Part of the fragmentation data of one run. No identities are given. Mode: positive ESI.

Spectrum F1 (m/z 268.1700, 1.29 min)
57.943, 442 / 109.035, 519 / 144.857, 550 / 194.129, 1288 / 195.113, 9999 / 212.139, 644

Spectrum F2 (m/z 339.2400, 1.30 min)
72.081, 232 / 107.049, 1691 / 108.053, 1271 / 114.092, 280 / 130.880, 223 / 172.968, 224 / 206.118, 4260 / 207.121, 8103 / 208.124, 9999 / 209.127, 1236 / 291.237, 254 / 320.228, 228 / 321.209, 853 / 339.239, 1875

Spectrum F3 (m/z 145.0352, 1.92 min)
62.929, 306 / 72.081, 1229 / 84.960, 6547 / 86.097, 222 / 97.008, 635 / 102.970, 1034 / 121.966, 1794 / 122.019, 9999

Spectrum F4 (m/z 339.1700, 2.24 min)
155.899, 346 / 162.103, 648 / 188.082, 2297 / 322.140, 9999 / 323.143, 600 / 339.167, 3261

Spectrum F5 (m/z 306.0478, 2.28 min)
111.003, 430 / 137.097, 428 / 199.246, 441 / 224.087, 518 / 258.043, 1128 / 263.042, 553 / 291.024, 1910 / 306.047, 9999

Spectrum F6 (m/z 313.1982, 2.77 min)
56.032, 263 / 84.960, 559 / 119.916, 284 / 174.900, 397 / 192.911, 1183 / 238.916, 348 / 248.901, 1438 / 266.912, 746 / 281.699, 316 / 313.198, 9999

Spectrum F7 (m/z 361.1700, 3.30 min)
100.952, 710 / 139.048, 4601 / 181.070, 1183 / 186.065, 2567 / 204.064, 9999 / 205.071, 846 / 206.080, 910 / 271.106, 2631 / 301.116, 8584

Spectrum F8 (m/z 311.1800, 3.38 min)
101.060, 363 / 165.103, 1467 / 183.113, 967 / 229.134, 1213 / 233.131, 299 / 247.144, 8153 / 247.169, 295 / 248.148, 420 / 265.156, 1839 / 276.195, 396 / 283.165, 6606 / 293.149, 319 / 294.206, 1357 / 311.184, 9999

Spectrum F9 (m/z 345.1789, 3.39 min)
74.090, 228 / 93.965, 219 / 116.970, 234 / 121.102, 274 / 151.885, 238 / 178.084, 1260 / 190.085, 2453 / 202.085, 446 / 327.129, 389 / 327.168, 9999 / 328.171, 1000 / 345.178, 5952

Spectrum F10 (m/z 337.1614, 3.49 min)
60.067, 646 / 74.963, 618 / 100.092, 572 / 196.078, 640 / 197.097, 1100 / 307.024, 815 / 319.187, 836 / 337.162, 9999

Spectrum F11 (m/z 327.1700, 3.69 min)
93.070, 449 / 105.070, 493 / 133.101, 550 / 148.073, 3281 / 202.084, 9999 / 223.195, 464 / 327.172, 1826

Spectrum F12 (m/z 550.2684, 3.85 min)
84.960, 3618 / 102.970, 752 / 189.221, 456 / 409.201, 624 / 421.229, 1028 / 427.216, 2590 / 433.724, 506 / 439.238, 2922 / 445.227, 3501 / 463.238, 7016 / 464.241, 485 / 481.248, 2790 / 509.243, 2126 / 527.253, 9999

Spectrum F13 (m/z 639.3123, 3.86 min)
128.056, 215 / 212.066, 6171 / 224.066, 7914 / 300.085, 226 / 337.152, 371 / 345.156, 9999 / 346.158, 827 / 389.146, 3989 / 390.148, 475 / 470.239, 1837 / 501.969, 249 / 514.229, 3117 / 515.232, 366 / 639.313, 702

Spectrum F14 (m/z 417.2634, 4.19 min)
81.070, 1990 / 105.070, 1781 / 107.086, 4560 / 135.081, 2566 / 151.076, 1745 / 241.123, 3369 / 255.138, 2546 / 273.148, 3254 / 275.163, 1896 / 353.247, 2512 / 363.232, 4008 / 381.243, 9999 / 399.254, 7280 / 417.267, 5561

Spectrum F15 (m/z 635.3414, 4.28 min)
76.927, 224 / 148.073, 2041 / 202.084, 4980 / 204.064, 1581 / 206.079, 2182 / 327.169, 1280 / 331.163, 9999 / 332.166, 407

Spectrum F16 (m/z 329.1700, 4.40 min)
85.065, 383 / 157.101, 327 / 181.102, 286 / 189.091, 961 / 195.118, 306 / 203.107, 956 / 209.133, 297 / 227.107, 1778 / 237.164, 4934 / 269.190, 307 / 283.169, 9999 / 284.173, 815 / 311.199, 362 / 329.175, 1137

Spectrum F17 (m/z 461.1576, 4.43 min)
81.070, 409 / 95.086, 395 / 105.070, 405 / 109.102, 470 / 121.102, 537 / 123.117, 407 / 131.086, 430 / 142.939, 9999 / 147.117, 406 / 253.824, 422 / 277.183, 395 / 303.755, 373 / 443.319, 586 / 461.159, 8568

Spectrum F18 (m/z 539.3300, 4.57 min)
63.045, 260 / 74.097, 452 / 97.974, 347 / 111.922, 272 / 140.068, 9999 / 141.072, 603 / 169.871, 308 / 275.138, 365 / 293.150, 1752 / 331.839, 348 / 353.915, 341 / 414.239, 663 / 504.160, 317

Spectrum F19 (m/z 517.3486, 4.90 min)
54.993, 557 / 109.101, 823 / 119.158, 611 / 142.939, 8568 / 270.265, 784 / 399.728, 665 / 427.018, 701 / 517.354, 9999

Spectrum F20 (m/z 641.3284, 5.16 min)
202.084, 217 / 212.066, 3462 / 224.066, 9999 / 225.070, 541 / 315.167, 1914 / 337.150, 6288 / 338.153, 505 / 349.150, 976

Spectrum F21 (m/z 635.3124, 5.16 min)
140.068, 244 / 180.103, 619 / 224.060, 1749 / 242.070, 368 / 254.071, 240 / 331.134, 1598 / 343.138, 323 / 349.144, 9999 / 350.146, 635 / 367.155, 2627 / 385.144, 928 / 456.216, 782 / 510.226, 987 / 635.313, 210

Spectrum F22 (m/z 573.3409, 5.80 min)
91.912, 301 / 146.057, 2436 / 148.074, 1889 / 156.057, 269 / 202.084, 9999 / 203.088, 421 / 281.160, 275 / 315.167, 6122 / 316.171, 300 / 327.168, 3156 / 375.881, 278 / 437.264, 473 / 550.094, 274 / 573.340, 571

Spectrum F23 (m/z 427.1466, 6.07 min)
88.058, 247 / 95.086, 331 / 103.093, 265 / 116.856, 287 / 145.101, 268 / 146.830, 304 / 147.080, 249 / 149.096, 3361 / 175.112, 247 / 177.211, 260 / 296.293, 313 / 359.160, 9999 / 360.164, 590 / 409.307, 385

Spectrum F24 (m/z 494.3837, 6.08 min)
54.930, 563 / 57.035, 586 / 61.931, 537 / 80.934, 544 / 91.912, 660 / 104.972, 540 / 127.126, 600 / 132.983, 672 / 145.101, 1047 / 309.939, 680 / 359.160, 9999 / 405.317, 821 / 423.326, 2981 / 441.335, 962

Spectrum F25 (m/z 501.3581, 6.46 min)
74.031, 401 / 91.912, 442 / 244.010, 483 / 314.084, 421 / 501.357, 9999

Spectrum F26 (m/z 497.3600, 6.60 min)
60.090, 1783 / 146.190, 2143 / 345.241, 9999 / 383.972, 2259

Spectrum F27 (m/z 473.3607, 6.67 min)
54.967, 359 / 64.978, 2080 / 66.996, 331 / 78.962, 450 / 200.952, 2270 / 241.076, 435 / 473.361, 9999

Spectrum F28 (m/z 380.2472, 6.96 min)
56.049, 322 / 65.943, 342 / 79.939, 324 / 80.948, 564 / 89.915, 437 / 101.870, 366 / 121.050, 392 / 189.006, 609 / 321.209, 4985 / 339.182, 585 / 339.221, 9999 / 357.232, 3825

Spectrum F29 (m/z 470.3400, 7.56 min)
59.942, 82 / 77.072, 76 / 213.089, 211 / 243.212, 85 / 263.195, 94 / 321.277, 3252 / 322.281, 390 / 369.277, 2262 / 370.281, 1437 / 470.336, 9999

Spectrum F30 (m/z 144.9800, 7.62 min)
62.930, 1961 / 103.956, 1160 / 121.966, 9999 / 144.982, 450

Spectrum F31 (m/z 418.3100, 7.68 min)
64.978, 204 / 95.085, 358 / 102.081, 204 / 109.101, 236 / 136.089, 442 / 149.096, 522 / 164.084, 2812 / 165.091, 9999 / 166.096, 303 / 205.122, 932 / 328.803, 247 / 378.334, 259 / 400.296, 1097 / 418.309, 4772

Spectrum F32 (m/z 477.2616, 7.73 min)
52.922, 571 / 54.063, 507 / 73.021, 712 / 91.912, 796 / 477.261, 9999

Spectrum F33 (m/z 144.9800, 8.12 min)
62.930, 1861 / 103.956, 1235 / 121.966, 9999 / 144.982, 564

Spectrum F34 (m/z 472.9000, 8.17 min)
64.978, 9999 / 78.967, 462 / 90.977, 629 / 91.912, 860 / 141.073, 1938 / 200.952, 7948

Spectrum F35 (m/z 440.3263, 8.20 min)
90.977, 553 / 158.034, 2026 / 199.073, 104 / 203.982, 116 / 268.329, 120 / 275.021, 110 / 305.281, 942 / 440.326, 9999

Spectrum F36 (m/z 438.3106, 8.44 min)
50.937, 462 / 90.977, 820 / 197.998, 626 / 219.162, 638 / 242.852, 634 / 303.266, 1240 / 438.310, 9999

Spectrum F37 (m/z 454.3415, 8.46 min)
88.956, 51 / 143.132, 53 / 172.050, 1612 / 213.089, 329 / 286.794, 57 / 305.281, 1049 / 355.838, 52 / 454.342, 9999

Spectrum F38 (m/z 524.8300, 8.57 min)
96.061, 605 / 184.889, 9999 / 252.876, 5136 / 320.863, 2983 / 348.101, 665 / 412.806, 689 / 449.301, 658

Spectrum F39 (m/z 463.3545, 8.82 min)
64.978, 699 / 90.977, 451 / 158.963, 476 / 187.036, 371 / 193.872, 404 / 253.848, 431 / 311.234, 1747 / 409.044, 399 / 463.355, 9999

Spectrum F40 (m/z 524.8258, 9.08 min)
54.014, 531 / 115.094, 573 / 184.889, 9999 / 185.890, 1140 / 252.877, 7563 / 320.863, 3120

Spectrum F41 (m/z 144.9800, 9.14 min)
62.930, 1907 / 103.956, 1189 / 121.966, 9999 / 144.982, 528

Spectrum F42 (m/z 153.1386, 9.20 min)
78.968, 214 / 79.997, 297 / 88.004, 1611 / 89.002, 4067 / 97.010, 425 / 98.007, 2030 / 100.014, 1263 / 101.011, 558 / 112.018, 646 / 115.964, 424 / 117.959, 569 / 153.139, 9999

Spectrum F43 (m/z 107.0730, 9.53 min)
51.799, 487 / 51.872, 523 / 82.853, 548 / 84.377, 608 / 107.073, 9999

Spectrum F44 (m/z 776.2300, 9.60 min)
73.047, 4755 / 91.058, 9272 / 149.045, 1456 / 167.056, 3642 / 223.064, 3525 / 225.044, 2342 / 268.978, 1075 / 285.009, 5473 / 299.062, 8520 / 355.070, 9999 / 356.071, 1132 / 359.029, 5156 / 371.101, 2842 / 429.087, 2154

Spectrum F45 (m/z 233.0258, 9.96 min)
87.977, 4655 / 90.929, 483 / 91.913, 668 / 104.008, 9999 / 105.003, 671 / 147.014, 1139 / 165.108, 564

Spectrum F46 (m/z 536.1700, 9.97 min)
73.047, 948 / 91.058, 2468 / 149.045, 1882 / 167.056, 4367 / 195.971, 735 / 225.044, 652 / 239.095, 862 / 263.958, 737 / 281.051, 1171 / 299.062, 9999 / 300.063, 1073 / 344.978, 1152 / 359.028, 799 / 415.037, 879

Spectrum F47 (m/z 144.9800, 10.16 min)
62.930, 1795 / 103.956, 1105 / 121.966, 9999 / 144.982, 612

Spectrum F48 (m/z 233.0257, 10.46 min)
63.016, 524 / 87.977, 6801 / 88.027, 483 / 104.008, 9999 / 105.004, 994 / 106.000, 573 / 147.015, 2512 / 157.050, 601

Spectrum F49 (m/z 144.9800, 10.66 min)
62.930, 1693 / 103.956, 1157 / 121.966, 9999 / 144.982, 587

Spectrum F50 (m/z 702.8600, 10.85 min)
74.023, 465 / 75.004, 598 / 90.977, 6894 / 93.957, 479 / 158.965, 8158 / 213.958, 528 / 226.952, 9999 / 292.833, 540 / 362.930, 722 / 408.676, 576 / 416.225, 599 / 440.066, 513 / 621.529, 633

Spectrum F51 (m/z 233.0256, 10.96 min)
60.018, 398 / 73.076, 479 / 87.977, 5429 / 104.008, 9999 / 105.004, 1040 / 143.900, 545 / 147.015, 917 / 149.027, 565 / 166.885, 444

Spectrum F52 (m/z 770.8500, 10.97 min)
90.977, 6625 / 143.120, 755 / 158.964, 6244 / 226.952, 9999 / 264.085, 668 / 478.200, 765 / 577.128, 766 / 581.701, 785

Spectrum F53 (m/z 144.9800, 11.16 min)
62.930, 1781 / 103.956, 1160 / 121.966, 9999 / 144.982, 693

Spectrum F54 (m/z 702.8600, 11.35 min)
51.923, 375 / 90.977, 6293 / 132.094, 519 / 158.964, 6845 / 173.926, 438 / 226.952, 9999 / 324.978, 558 / 350.048, 553 / 415.741, 553 / 617.690, 507 / 636.092, 484 / 678.336, 503

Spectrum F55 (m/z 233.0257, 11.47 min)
87.977, 4343 / 93.895, 431 / 104.008, 9999 / 105.003, 532 / 147.014, 1957 / 153.186, 424

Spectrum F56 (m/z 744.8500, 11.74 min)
59.987, 219 / 64.978, 6479 / 66.939, 267 / 90.977, 362 / 158.964, 359 / 200.952, 9999 / 336.927, 2461 / 404.915, 412 / 511.714, 276

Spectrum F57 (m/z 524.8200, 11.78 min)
62.905, 443 / 99.964, 693 / 163.087, 597 / 184.889, 9999 / 215.055, 499 / 252.876, 5898 / 320.863, 3669 / 373.711, 549

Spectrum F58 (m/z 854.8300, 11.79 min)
64.978, 4045 / 90.977, 1935 / 114.870, 388 / 158.965, 850 / 174.953, 9999 / 189.907, 431 / 200.953, 5742 / 226.952, 1943 / 242.942, 2553 / 283.771, 453 / 310.928, 4282 / 378.916, 2834 / 446.901, 756 / 514.887, 530

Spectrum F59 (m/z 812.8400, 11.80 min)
64.978, 4982 / 90.977, 840 / 158.964, 557 / 200.952, 9999 / 226.951, 887 / 336.928, 2184 / 404.914, 547

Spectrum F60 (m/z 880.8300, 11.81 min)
64.978, 3667 / 90.977, 1293 / 91.910, 913 / 91.915, 434 / 158.964, 587 / 184.050, 370 / 200.952, 9999 / 226.953, 704 / 241.826, 347 / 336.928, 1977 / 404.913, 570 / 423.319, 370 / 434.807, 423 / 543.158, 354

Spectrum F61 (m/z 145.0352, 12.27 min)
62.930, 976 / 84.960, 2505 / 97.008, 762 / 102.970, 500 / 103.956, 688 / 104.009, 334 / 121.966, 6235 / 122.019, 9999 / 145.035, 244

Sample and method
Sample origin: Rattus norvegicus
Mass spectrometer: Q Exactive
Study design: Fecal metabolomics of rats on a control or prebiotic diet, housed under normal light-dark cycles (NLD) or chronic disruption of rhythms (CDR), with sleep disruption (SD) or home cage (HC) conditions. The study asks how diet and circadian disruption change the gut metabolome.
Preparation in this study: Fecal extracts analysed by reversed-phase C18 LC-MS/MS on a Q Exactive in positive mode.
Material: feces
Treatment: prebiotic diet
Setting: chronic disruption of rhythms
Title: ONR Primary - Rat - fecal
MassIVE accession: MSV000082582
